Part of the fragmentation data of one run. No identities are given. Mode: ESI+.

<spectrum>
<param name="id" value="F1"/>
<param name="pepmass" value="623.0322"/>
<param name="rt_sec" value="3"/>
<mass_to_charge>540.0056 623.0318 477.9875 558.0171 455.9869 393.9664 475.9904 415.9698 413.9761 541.0106 331.9536 351.9623 290.9260 269.9348 289.9443 287.9466 457.9882 333.9496 353.9489 395.9719 559.0225 478.9798 329.9595 125.9914 391.9738 311.9478 349.9677 204.9768</mass_to_charge>
<i>1.000 0.961 0.413 0.315 0.244 0.221 0.191 0.164 0.136 0.125 0.121 0.098 0.072 0.068 0.060 0.056 0.055 0.055 0.049 0.046 0.044 0.041 0.041 0.037 0.037 0.036 0.033 0.033</i>
</spectrum>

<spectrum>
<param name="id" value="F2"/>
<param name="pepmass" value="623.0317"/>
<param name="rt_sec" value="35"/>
<mass_to_charge>540.0064 623.0309 477.9879 558.0184 393.9677 475.9944 455.9819 413.9731 415.9718 331.9527 541.0099 351.9569 289.9415 395.9645 457.9802 329.9617 287.9499 478.9903 559.0184 354.9435 204.9737 456.9884 416.9523 311.9456 353.9584 333.9480 373.9661 269.9358 125.9940 291.9395 349.9634 602.0245 352.9515 394.9701</mass_to_charge>
<i>1.000 0.815 0.388 0.300 0.220 0.192 0.191 0.157 0.121 0.111 0.110 0.080 0.068 0.068 0.065 0.063 0.053 0.048 0.041 0.037 0.037 0.037 0.036 0.035 0.034 0.033 0.032 0.031 0.031 0.030 0.030 0.029 0.028 0.028</i>
</spectrum>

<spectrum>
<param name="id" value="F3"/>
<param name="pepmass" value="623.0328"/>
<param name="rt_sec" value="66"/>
<mass_to_charge>540.0047 623.0327 477.9886 558.0175 393.9687 475.9934 455.9840 415.9723 413.9777 331.9521 541.0070 289.9440 351.9626 478.9900 395.9676 353.9515 411.9789 287.9482 269.9370 125.9932 457.9813 333.9492 416.9598 352.9404 311.9499 290.9293 291.9342 373.9568 559.0253 391.9771 267.9398</mass_to_charge>
<i>1.000 0.993 0.427 0.333 0.257 0.256 0.233 0.185 0.157 0.128 0.120 0.090 0.086 0.064 0.060 0.054 0.048 0.047 0.046 0.042 0.042 0.041 0.041 0.040 0.039 0.038 0.037 0.037 0.037 0.035 0.034</i>
</spectrum>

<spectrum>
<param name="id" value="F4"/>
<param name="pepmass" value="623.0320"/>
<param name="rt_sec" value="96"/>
<mass_to_charge>540.0061 623.0316 477.9887 558.0192 475.9934 393.9682 455.9899 413.9761 331.9531 415.9688 541.0124 351.9569 289.9415 457.9868 290.9276 395.9637 329.9594 353.9536 333.9490 373.9617 602.0248 349.9654 287.9503 478.9879 291.9365 352.9403 125.9925 559.0222 411.9820 269.9360 309.9551 391.9802 204.9767</mass_to_charge>
<i>1.000 0.909 0.396 0.323 0.250 0.234 0.218 0.143 0.137 0.116 0.092 0.088 0.073 0.073 0.057 0.056 0.055 0.054 0.051 0.051 0.044 0.043 0.043 0.043 0.042 0.039 0.038 0.037 0.036 0.036 0.036 0.034 0.033</i>
</spectrum>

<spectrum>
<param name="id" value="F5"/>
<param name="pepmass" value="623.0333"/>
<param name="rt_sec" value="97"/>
<mass_to_charge>540.0052 623.0328 477.9886 558.0161 393.9708 475.9925 455.9875 413.9741 415.9699 331.9506 541.0150 351.9607 289.9479 395.9657 287.9484 457.9819 478.9795 290.9304 373.9683 559.0266 309.9538 248.9830 353.9525 125.9938 352.9464 204.9778 269.9339 416.9623 602.0171 311.9504 354.9428 245.9337 329.9565 333.9507 349.9643 291.9362</mass_to_charge>
<i>1.000 0.935 0.359 0.328 0.239 0.236 0.215 0.158 0.148 0.125 0.107 0.092 0.074 0.061 0.060 0.050 0.049 0.046 0.044 0.044 0.042 0.041 0.039 0.038 0.038 0.037 0.037 0.036 0.035 0.035 0.035 0.034 0.033 0.033 0.033 0.031</i>
</spectrum>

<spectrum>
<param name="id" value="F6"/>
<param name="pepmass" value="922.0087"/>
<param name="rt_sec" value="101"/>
<mass_to_charge>922.0181 727.8090 299.0844 709.9455</mass_to_charge>
<i>1.000 0.080 0.071 0.054</i>
</spectrum>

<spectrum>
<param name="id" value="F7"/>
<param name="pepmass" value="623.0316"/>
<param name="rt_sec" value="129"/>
<mass_to_charge>540.0039 623.0322 477.9881 558.0155 475.9905 455.9866 393.9688 415.9711 413.9787 331.9528 541.0110 351.9602 289.9433 457.9854 353.9571 291.9401 395.9644 287.9478 373.9620 559.0125 329.9583 290.9315 125.9947 349.9636 494.0076 478.9767 274.9321 333.9436 309.9569</mass_to_charge>
<i>1.000 0.940 0.376 0.329 0.250 0.227 0.197 0.177 0.163 0.137 0.125 0.088 0.085 0.078 0.076 0.060 0.057 0.052 0.046 0.046 0.045 0.044 0.043 0.043 0.040 0.039 0.039 0.039 0.037</i>
</spectrum>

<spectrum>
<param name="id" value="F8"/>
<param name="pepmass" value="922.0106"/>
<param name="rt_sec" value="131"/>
<mass_to_charge>922.0225 320.9998</mass_to_charge>
<i>1.000 0.050</i>
</spectrum>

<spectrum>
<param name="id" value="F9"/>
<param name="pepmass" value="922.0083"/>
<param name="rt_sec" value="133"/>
<mass_to_charge>790.0198</mass_to_charge>
<i>1.000</i>
</spectrum>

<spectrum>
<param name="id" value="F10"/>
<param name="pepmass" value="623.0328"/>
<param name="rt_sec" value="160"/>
<mass_to_charge>540.0059 623.0309 477.9930 558.0143 393.9705 475.9918 455.9862 415.9702 331.9542 413.9780 541.0078 351.9596 457.9846 289.9445 353.9562 333.9467 269.9369 559.0165 539.8864 478.9770 373.9622 395.9593 291.9380 290.9301 329.9533 125.9921 349.9639 287.9467 371.9640 416.9664</mass_to_charge>
<i>1.000 0.894 0.393 0.345 0.262 0.255 0.230 0.156 0.152 0.148 0.113 0.108 0.076 0.072 0.071 0.062 0.049 0.048 0.046 0.046 0.046 0.043 0.042 0.039 0.039 0.038 0.037 0.036 0.035 0.031</i>
</spectrum>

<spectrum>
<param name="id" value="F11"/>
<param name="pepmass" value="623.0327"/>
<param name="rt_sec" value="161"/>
<mass_to_charge>540.0068 623.0306 477.9893 558.0169 475.9957 393.9684 455.9864 413.9785 415.9719 541.0066 351.9605 331.9515 289.9439 457.9850 373.9679 353.9527 478.9814 287.9479 269.9342 395.9655 245.9394 333.9501 204.9727 311.9484 329.9572 309.9528 290.9250 291.9336 125.9949 391.9775 349.9649 352.9474 248.9800</mass_to_charge>
<i>1.000 0.853 0.386 0.319 0.236 0.223 0.205 0.172 0.136 0.129 0.123 0.122 0.083 0.074 0.068 0.064 0.061 0.061 0.052 0.051 0.051 0.050 0.050 0.049 0.048 0.046 0.043 0.041 0.040 0.039 0.038 0.037 0.034</i>
</spectrum>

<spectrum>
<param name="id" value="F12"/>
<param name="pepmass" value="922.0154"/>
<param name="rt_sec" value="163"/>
<mass_to_charge>922.0190 301.0735 303.0660 302.0703 789.9424 301.1396 522.0345 204.0482 361.1448</mass_to_charge>
<i>1.000 0.360 0.099 0.079 0.070 0.064 0.053 0.050 0.048</i>
</spectrum>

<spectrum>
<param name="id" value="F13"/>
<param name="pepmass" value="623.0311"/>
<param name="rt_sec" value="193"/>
<mass_to_charge>540.0056 623.0309 477.9887 558.0199 393.9697 455.9855 475.9935 413.9749 331.9538 415.9701 541.0077 351.9605 289.9451 478.9831 457.9859 391.9734 287.9461 290.9240 353.9569 411.9750 311.9473 329.9552 333.9489 373.9668 248.9786 269.9418 395.9659 274.9289 292.9259 247.9346 125.9940 416.9587 539.8718 291.9427 494.0086 354.9337</mass_to_charge>
<i>1.000 0.857 0.458 0.305 0.245 0.220 0.209 0.166 0.163 0.136 0.132 0.104 0.080 0.067 0.066 0.054 0.052 0.049 0.048 0.046 0.043 0.042 0.040 0.040 0.040 0.040 0.037 0.037 0.036 0.035 0.033 0.032 0.032 0.032 0.032 0.031</i>
</spectrum>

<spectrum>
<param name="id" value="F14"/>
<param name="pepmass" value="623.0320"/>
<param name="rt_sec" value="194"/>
<mass_to_charge>540.0052 623.0312 477.9886 558.0153 393.9702 475.9917 455.9843 413.9773 415.9734 541.0073 331.9520 351.9611 289.9409 373.9638 457.9893 559.0200 291.9435 395.9651 353.9557 287.9482 269.9377 333.9485 125.9921 329.9585 349.9618 245.9405 290.9307 478.9811 309.9537 416.9565 354.9411 267.9405 414.9607 352.9395</mass_to_charge>
<i>1.000 0.763 0.369 0.301 0.225 0.223 0.186 0.152 0.129 0.121 0.114 0.087 0.080 0.065 0.062 0.058 0.055 0.052 0.051 0.046 0.043 0.042 0.042 0.041 0.039 0.038 0.038 0.034 0.033 0.032 0.031 0.029 0.029 0.028</i>
</spectrum>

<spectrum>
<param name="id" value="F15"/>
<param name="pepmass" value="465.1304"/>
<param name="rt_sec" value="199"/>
<mass_to_charge>188.1085 105.0372 115.0968 463.2690 129.1043 251.1320 187.0134 189.1107 136.0793 267.1402 277.1012 375.0709 281.1033 368.1339 341.0942 283.0942 386.1768 189.0021 205.1331 195.0121 173.0915 149.0696 329.1192</mass_to_charge>
<i>1.000 0.343 0.122 0.122 0.107 0.107 0.093 0.091 0.085 0.081 0.070 0.068 0.067 0.066 0.066 0.065 0.062 0.058 0.058 0.057 0.057 0.055 0.055</i>
</spectrum>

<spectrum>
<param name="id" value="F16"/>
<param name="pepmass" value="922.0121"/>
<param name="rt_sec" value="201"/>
<mass_to_charge>922.0173 863.4791 674.2627 304.0787 415.1923 468.2603 314.1271 587.2445 395.1281</mass_to_charge>
<i>1.000 0.056 0.050 0.048 0.048 0.046 0.043 0.043 0.042</i>
</spectrum>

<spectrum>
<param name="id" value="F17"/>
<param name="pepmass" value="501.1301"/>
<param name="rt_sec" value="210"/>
<mass_to_charge>421.1735 241.1324 242.1123 422.1785 287.1375 280.0872 421.0543 226.0135 441.1580 188.1037 220.1469 290.1064 443.2619 454.0479 133.9747 136.0826 241.0270 187.8023 144.0702 312.0173</mass_to_charge>
<i>1.000 0.886 0.249 0.215 0.075 0.050 0.049 0.046 0.040 0.039 0.039 0.038 0.038 0.038 0.038 0.038 0.037 0.036 0.035 0.035</i>
</spectrum>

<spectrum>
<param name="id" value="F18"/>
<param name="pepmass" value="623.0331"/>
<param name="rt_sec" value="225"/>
<mass_to_charge>540.0060 623.0309 477.9897 558.0171 475.9941 393.9702 455.9877 331.9539 413.9772 541.0091 415.9698 351.9617 457.9845 373.9683 289.9425 287.9467 291.9345 290.9305 559.0255 395.9675 478.9966 557.9305 353.9583 329.9603 311.9470 411.9801 309.9521 333.9452 602.0183 267.9435 416.9544 269.9360 247.9328 352.9356 349.9612 125.9953</mass_to_charge>
<i>1.000 0.916 0.402 0.321 0.254 0.235 0.205 0.180 0.172 0.144 0.135 0.088 0.066 0.065 0.060 0.055 0.052 0.051 0.050 0.049 0.047 0.047 0.044 0.042 0.041 0.040 0.040 0.039 0.039 0.038 0.037 0.037 0.036 0.036 0.036 0.036</i>
</spectrum>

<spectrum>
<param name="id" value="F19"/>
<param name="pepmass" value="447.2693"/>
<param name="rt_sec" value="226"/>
<mass_to_charge>447.2694 445.2546 230.0770 445.2033 213.1646 221.1356 186.8908 169.1354 381.2456 264.2007 281.2098</mass_to_charge>
<i>1.000 0.107 0.060 0.059 0.055 0.043 0.042 0.042 0.039 0.038 0.038</i>
</spectrum>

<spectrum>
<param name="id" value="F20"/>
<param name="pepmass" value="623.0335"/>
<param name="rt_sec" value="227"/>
<mass_to_charge>540.0069 623.0337 477.9882 558.0162 475.9950 393.9684 455.9880 413.9772 415.9731 331.9543 541.0085 351.9615 289.9393 353.9561 269.9340 290.9290 559.0196 478.9875 373.9656 457.9731 291.9374 329.9592 309.9537 333.9499 274.9321 416.9563 287.9458 352.9481 204.9722</mass_to_charge>
<i>1.000 0.942 0.400 0.392 0.215 0.205 0.192 0.137 0.137 0.112 0.109 0.083 0.069 0.057 0.053 0.053 0.051 0.049 0.046 0.042 0.041 0.040 0.038 0.037 0.036 0.036 0.035 0.035 0.034</i>
</spectrum>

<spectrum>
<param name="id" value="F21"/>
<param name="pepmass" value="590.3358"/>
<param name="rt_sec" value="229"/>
<mass_to_charge>251.1789 518.2929 126.0241 375.2668 252.1839 500.2848 519.2993 536.3040 533.2404 223.1508 319.2352 264.0804 279.2098 393.2818 269.1844 169.1012 159.1171 409.2551 211.1443 337.2551 197.1302 225.1624 157.1014 248.0969 347.2736 267.1733 349.2927 209.1373 536.2604 239.1765 143.0850 184.0773 534.2444 253.1964 171.1200 266.1029</mass_to_charge>
<i>1.000 0.533 0.418 0.280 0.264 0.248 0.227 0.201 0.186 0.178 0.176 0.168 0.155 0.144 0.133 0.126 0.122 0.114 0.108 0.107 0.107 0.105 0.104 0.104 0.103 0.102 0.102 0.098 0.098 0.092 0.091 0.088 0.083 0.080 0.078 0.075</i>
</spectrum>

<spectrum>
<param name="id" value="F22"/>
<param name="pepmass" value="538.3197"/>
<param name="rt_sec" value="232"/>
<mass_to_charge>148.0054 484.2531 502.2635 199.1491 520.2322 187.1492 250.1142 413.2708 377.2613 490.3039 149.0070 485.2712 126.0265 520.2825 211.1503 225.1665 241.1938 365.2816 213.1399 414.2563 199.1137 485.2400 395.2518 347.2551 171.1159 359.2222 108.0101 240.1777 131.0796 281.2224 107.0861 502.2061 349.2847 175.1422 323.1324 133.1117</mass_to_charge>
<i>1.000 0.318 0.150 0.118 0.107 0.105 0.104 0.101 0.091 0.089 0.086 0.085 0.083 0.083 0.076 0.076 0.071 0.070 0.068 0.062 0.061 0.060 0.060 0.057 0.056 0.055 0.053 0.053 0.052 0.052 0.051 0.051 0.050 0.049 0.047 0.047</i>
</spectrum>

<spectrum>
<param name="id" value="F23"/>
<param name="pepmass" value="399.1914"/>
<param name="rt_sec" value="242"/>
<mass_to_charge>202.1200 203.1232 265.1536 107.0549 129.1026 130.0887 219.1516 137.0491 151.0744 357.1802 142.1194 152.0646 175.0701 243.1084 245.1129 112.0817 229.1673 283.0724 111.0086 115.9587 122.0686 131.0470 147.1093 192.1385 219.0892 183.9530</mass_to_charge>
<i>1.000 0.441 0.271 0.243 0.128 0.118 0.080 0.068 0.065 0.060 0.053 0.052 0.051 0.051 0.051 0.049 0.049 0.049 0.047 0.047 0.046 0.046 0.046 0.046 0.046 0.045</i>
</spectrum>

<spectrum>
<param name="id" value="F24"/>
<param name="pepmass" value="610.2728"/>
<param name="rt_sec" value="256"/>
<mass_to_charge>610.2706 256.0158 558.2847 592.2686 576.2955 148.0070 594.3153 554.2542 572.2600 576.2653 219.9933 556.2609 431.2557 608.3135 257.0225 536.2922 559.2802 589.2787 441.3054 432.2575 573.2344 608.2574 405.2809 425.2915 395.2476 541.2775 555.3056 595.3262 107.0572 608.3912 251.1861 369.2444 501.2251 574.2733 226.0120 405.2293</mass_to_charge>
<i>1.000 0.066 0.064 0.056 0.050 0.044 0.040 0.037 0.031 0.031 0.026 0.025 0.025 0.024 0.022 0.022 0.022 0.021 0.019 0.018 0.018 0.018 0.017 0.017 0.016 0.015 0.015 0.015 0.015 0.015 0.014 0.014 0.014 0.014 0.013 0.013</i>
</spectrum>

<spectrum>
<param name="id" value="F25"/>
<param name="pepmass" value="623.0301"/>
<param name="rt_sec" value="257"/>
<mass_to_charge>623.0312 540.0057 477.9890 558.0161 393.9680 455.9868 475.9936 415.9726 413.9755 541.0108 351.9597 331.9525 395.9666 289.9398 457.9829 353.9571 287.9472 291.9396 478.9841 290.9270 333.9447 373.9590 391.9742 125.9941 394.9755</mass_to_charge>
<i>1.000 0.982 0.409 0.340 0.236 0.215 0.210 0.178 0.130 0.119 0.114 0.095 0.074 0.065 0.057 0.051 0.050 0.050 0.048 0.044 0.043 0.041 0.037 0.036 0.035</i>
</spectrum>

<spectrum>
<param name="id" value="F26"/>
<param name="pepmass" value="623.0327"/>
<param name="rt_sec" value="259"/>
<mass_to_charge>540.0052 623.0314 477.9877 558.0163 475.9957 455.9833 393.9683 413.9779 415.9667 541.0121 331.9537 457.9849 289.9445 351.9566 291.9471 395.9677 353.9520 478.9778 248.9838 352.9474 204.9733 373.9628 559.0148 287.9505 290.9226</mass_to_charge>
<i>1.000 0.952 0.390 0.316 0.226 0.177 0.175 0.147 0.136 0.131 0.106 0.067 0.063 0.056 0.052 0.045 0.043 0.043 0.041 0.039 0.037 0.037 0.033 0.033 0.032</i>
</spectrum>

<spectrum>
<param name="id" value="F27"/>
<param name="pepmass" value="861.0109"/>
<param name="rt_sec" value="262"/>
<mass_to_charge>520.3074 556.3284 538.3178 521.3107 574.3389 502.2962 557.3322 539.3210 522.3109 575.3419 503.3009 558.3304 253.1948 540.3201 264.0899 576.3418 377.2833 504.2983 523.3103</mass_to_charge>
<i>1.000 0.619 0.504 0.326 0.300 0.229 0.200 0.172 0.101 0.093 0.073 0.066 0.052 0.047 0.035 0.035 0.026 0.024 0.023</i>
</spectrum>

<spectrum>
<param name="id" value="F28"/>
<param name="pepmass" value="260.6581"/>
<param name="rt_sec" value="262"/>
<mass_to_charge>126.0242 253.1950 199.1442 145.1038 108.0148 147.1199 239.1780 185.1349 143.0875 107.0895 254.2001 171.1190 157.1014 213.1654 227.1797 135.1197 187.1508 173.1342 159.1165 197.1334 128.0206 183.1197 195.1158 133.1023 105.0671 119.0850 175.1438 200.1578 255.2130 196.1230 131.0844 225.1631 127.0245 251.1640 252.1827 215.1763</mass_to_charge>
<i>1.000 0.188 0.167 0.154 0.151 0.151 0.140 0.138 0.135 0.127 0.124 0.121 0.117 0.104 0.103 0.102 0.102 0.101 0.096 0.074 0.073 0.063 0.063 0.061 0.059 0.058 0.054 0.053 0.052 0.052 0.050 0.048 0.047 0.046 0.045 0.045</i>
</spectrum>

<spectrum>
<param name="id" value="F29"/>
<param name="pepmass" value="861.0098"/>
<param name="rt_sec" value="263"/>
<mass_to_charge>520.3071 556.3282 538.3180 521.3100 574.3389 502.2973 557.3311 539.3212 522.3076 575.3420 503.2983 558.3310 540.3196 253.1958 264.0889 576.3410 504.3001 377.2810 523.3111</mass_to_charge>
<i>1.000 0.605 0.490 0.323 0.301 0.219 0.209 0.158 0.096 0.096 0.074 0.065 0.047 0.042 0.032 0.028 0.027 0.025 0.024</i>
</spectrum>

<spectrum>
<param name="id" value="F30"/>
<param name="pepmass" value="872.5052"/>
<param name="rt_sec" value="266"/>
<mass_to_charge>596.3209 520.3088 597.3254 556.3277 538.3180 521.3106 578.3106 502.2993 574.3403 598.3268 539.3207 557.3315 522.3105 560.3032 503.3042 579.3128 575.3421 253.1966 264.0906 558.3312 542.2868 540.3194 599.3258 236.0620 561.3033 504.2923 126.0247</mass_to_charge>
<i>1.000 0.652 0.345 0.280 0.262 0.199 0.193 0.155 0.122 0.107 0.102 0.099 0.079 0.066 0.060 0.049 0.037 0.036 0.035 0.033 0.032 0.031 0.026 0.025 0.021 0.020 0.020</i>
</spectrum>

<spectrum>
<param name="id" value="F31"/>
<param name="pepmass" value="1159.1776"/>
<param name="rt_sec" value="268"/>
<mass_to_charge>596.3223 556.3299 574.3407 520.3100 597.3231 538.3180 557.3298 575.3416 1147.6842 539.3246 598.3234 521.3117 576.3433 558.3320 1148.6880 502.3017 578.3098 540.3271 599.3253 1149.6858 597.2081 522.3149 522.2854</mass_to_charge>
<i>1.000 0.686 0.597 0.368 0.362 0.333 0.221 0.203 0.136 0.126 0.125 0.100 0.085 0.077 0.067 0.055 0.049 0.046 0.035 0.032 0.029 0.028 0.027</i>
</spectrum>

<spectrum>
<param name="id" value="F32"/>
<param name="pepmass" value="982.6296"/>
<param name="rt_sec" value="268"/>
<mass_to_charge>520.3096 538.3189 521.3100 556.3300 502.2959 522.3125 574.3417 539.3149 503.3029 264.0909 253.1939 557.3296 236.0551 377.2838 395.2946 522.2684 540.3174 126.0237 504.2993 575.3373 558.3347 265.0999 321.2573</mass_to_charge>
<i>1.000 0.330 0.311 0.273 0.266 0.092 0.090 0.088 0.075 0.073 0.070 0.067 0.055 0.050 0.040 0.033 0.030 0.029 0.029 0.023 0.023 0.022 0.022</i>
</spectrum>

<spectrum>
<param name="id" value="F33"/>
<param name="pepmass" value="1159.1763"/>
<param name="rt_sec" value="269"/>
<mass_to_charge>596.3237 556.3297 574.3412 520.3098 597.3233 538.3193 557.3319 575.3428 598.3285 1147.6912 539.3245 521.3091 576.3404 1148.6863 558.3216 578.3166 502.2986 522.3146 591.3627 540.3188 1149.6910 599.3152 521.2446</mass_to_charge>
<i>1.000 0.692 0.608 0.425 0.343 0.279 0.208 0.203 0.118 0.114 0.105 0.103 0.078 0.078 0.068 0.055 0.055 0.039 0.039 0.034 0.030 0.023 0.021</i>
</spectrum>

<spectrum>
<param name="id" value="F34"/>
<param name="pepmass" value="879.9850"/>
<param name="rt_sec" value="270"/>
<mass_to_charge>520.3065 596.3229 556.3275 538.3237 521.3094 502.2979 612.2888 597.3278 539.3187 574.3414 578.3112 613.2966 264.0861 557.3371 522.3055 503.3075 558.2521 618.2990 253.1898 575.3437 560.2956 594.2717 542.2905 598.3314 614.2709 558.3447 579.3025 540.3055 561.3017 523.3002 126.0226 577.3402 539.2474 559.2561 559.3334 619.3065</mass_to_charge>
<i>1.000 0.737 0.565 0.453 0.358 0.284 0.277 0.198 0.180 0.180 0.168 0.117 0.112 0.107 0.103 0.086 0.085 0.078 0.067 0.066 0.059 0.059 0.056 0.051 0.046 0.046 0.045 0.044 0.039 0.037 0.036 0.034 0.032 0.030 0.029 0.029</i>
</spectrum>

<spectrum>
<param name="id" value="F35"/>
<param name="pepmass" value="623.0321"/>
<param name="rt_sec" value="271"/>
<mass_to_charge>540.0057 623.0316 477.9899 558.0154 393.9697 475.9924 455.9856 415.9723 413.9757 541.0048 331.9530 351.9587 457.9835 289.9425 353.9551 478.9862 395.9661 373.9635 291.9370 329.9581 290.9272 311.9457 287.9470 333.9471 411.9786 125.9939 352.9409 269.9324 204.9744 349.9656 416.9587</mass_to_charge>
<i>1.000 0.998 0.409 0.340 0.252 0.251 0.209 0.159 0.154 0.129 0.111 0.087 0.066 0.063 0.060 0.055 0.054 0.052 0.048 0.048 0.048 0.045 0.042 0.042 0.041 0.039 0.039 0.038 0.037 0.035 0.035</i>
</spectrum>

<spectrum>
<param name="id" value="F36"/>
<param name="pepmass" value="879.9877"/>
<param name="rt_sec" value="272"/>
<mass_to_charge>520.3110 596.3204 538.3137 556.3270 521.3077 597.3235 502.2993 578.3086 574.3421 612.2885 557.3297 539.3246 618.3105 522.3130 560.2993 598.3318 575.3508 579.3013 558.2526 558.3286 253.1956 614.2996 520.2115 540.3249 503.2856 596.1223 613.2767 612.2118 619.3262 264.0847 538.2012 504.2939 503.2554 126.0161 502.2092 520.1071</mass_to_charge>
<i>1.000 0.816 0.439 0.435 0.353 0.330 0.230 0.217 0.190 0.181 0.163 0.162 0.114 0.104 0.100 0.089 0.079 0.078 0.066 0.065 0.065 0.062 0.057 0.053 0.052 0.049 0.048 0.045 0.045 0.042 0.042 0.041 0.038 0.038 0.038 0.038</i>
</spectrum>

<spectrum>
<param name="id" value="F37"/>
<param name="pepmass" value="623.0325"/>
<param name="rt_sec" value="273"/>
<mass_to_charge>540.0060 623.0305 477.9896 558.0178 475.9944 393.9693 455.9904 413.9756 415.9727 331.9530 541.0107 351.9610 289.9430 457.9852 373.9658 353.9552 559.0193 287.9471 291.9398 329.9573 478.9825 269.9375 125.9940 395.9677 333.9504 290.9231 602.0237</mass_to_charge>
<i>1.000 0.963 0.411 0.339 0.246 0.230 0.210 0.146 0.146 0.143 0.134 0.111 0.081 0.069 0.056 0.053 0.051 0.049 0.049 0.046 0.046 0.044 0.042 0.041 0.038 0.037 0.037</i>
</spectrum>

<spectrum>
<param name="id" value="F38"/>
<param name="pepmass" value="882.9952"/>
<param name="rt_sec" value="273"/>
<mass_to_charge>596.3232 520.3107 597.3270 521.3099 538.3235 556.3318 578.3111 502.3049 598.3355 612.2800 618.3136 560.2994 557.3318 579.3144 539.3080 522.3072 574.3312 503.2959 502.2607 253.1945 613.2944 619.3130 594.2982 542.2895 561.3066 558.2590 264.0836 578.2082 377.2797 599.3235 596.1572 536.2690 558.3167 575.3432 580.3171 538.2106</mass_to_charge>
<i>1.000 0.458 0.289 0.199 0.187 0.178 0.156 0.143 0.135 0.128 0.126 0.093 0.081 0.078 0.077 0.076 0.076 0.071 0.067 0.047 0.046 0.045 0.041 0.041 0.038 0.036 0.032 0.030 0.030 0.028 0.027 0.026 0.026 0.025 0.024 0.023</i>
</spectrum>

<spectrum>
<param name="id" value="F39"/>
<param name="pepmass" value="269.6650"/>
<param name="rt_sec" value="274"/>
<mass_to_charge>126.0242 227.1784 239.1818 253.1935 199.1470 105.0743 147.1193 159.1197 254.2057 161.1335 171.1219 145.1060 108.0154 213.1666 185.1369 255.2084 183.1174 201.1667 199.1171 157.1035 173.1307 143.0887 197.1350 187.1486 202.1673 211.1506 228.1688 129.0680 109.1053 225.1629 135.1177 131.0724 121.1081 162.1411 147.0994 267.2096</mass_to_charge>
<i>1.000 0.246 0.231 0.176 0.153 0.139 0.137 0.136 0.134 0.131 0.127 0.122 0.114 0.106 0.094 0.092 0.092 0.088 0.080 0.077 0.077 0.076 0.064 0.057 0.055 0.051 0.050 0.049 0.047 0.047 0.046 0.045 0.043 0.043 0.042 0.042</i>
</spectrum>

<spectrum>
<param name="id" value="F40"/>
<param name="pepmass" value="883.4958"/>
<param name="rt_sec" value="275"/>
<mass_to_charge>596.3231 520.3061 597.3250 578.3160 538.3204 618.2969 521.3093 502.3009 556.3278 574.3448 598.3293 557.3281 560.3073 253.1967 612.2888 579.3142 596.2179 597.2593 503.3035 539.3304 619.3031 540.3242 542.2890 522.3103 126.0244 574.2993 264.0896 377.2834 561.3040 613.2833 558.3262 148.0091 575.3391 524.2845 580.3137 594.3094</mass_to_charge>
<i>1.000 0.468 0.333 0.233 0.207 0.161 0.157 0.149 0.127 0.121 0.120 0.100 0.095 0.082 0.073 0.070 0.069 0.067 0.065 0.054 0.051 0.049 0.049 0.046 0.045 0.043 0.042 0.042 0.041 0.040 0.039 0.034 0.030 0.029 0.028 0.028</i>
</spectrum>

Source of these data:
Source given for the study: animalia
Instrument: maXis
Preparation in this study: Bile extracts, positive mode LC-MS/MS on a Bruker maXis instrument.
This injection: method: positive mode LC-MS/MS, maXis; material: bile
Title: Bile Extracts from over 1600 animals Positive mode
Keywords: Bile Acids, Animals, Bile Salts
Accession: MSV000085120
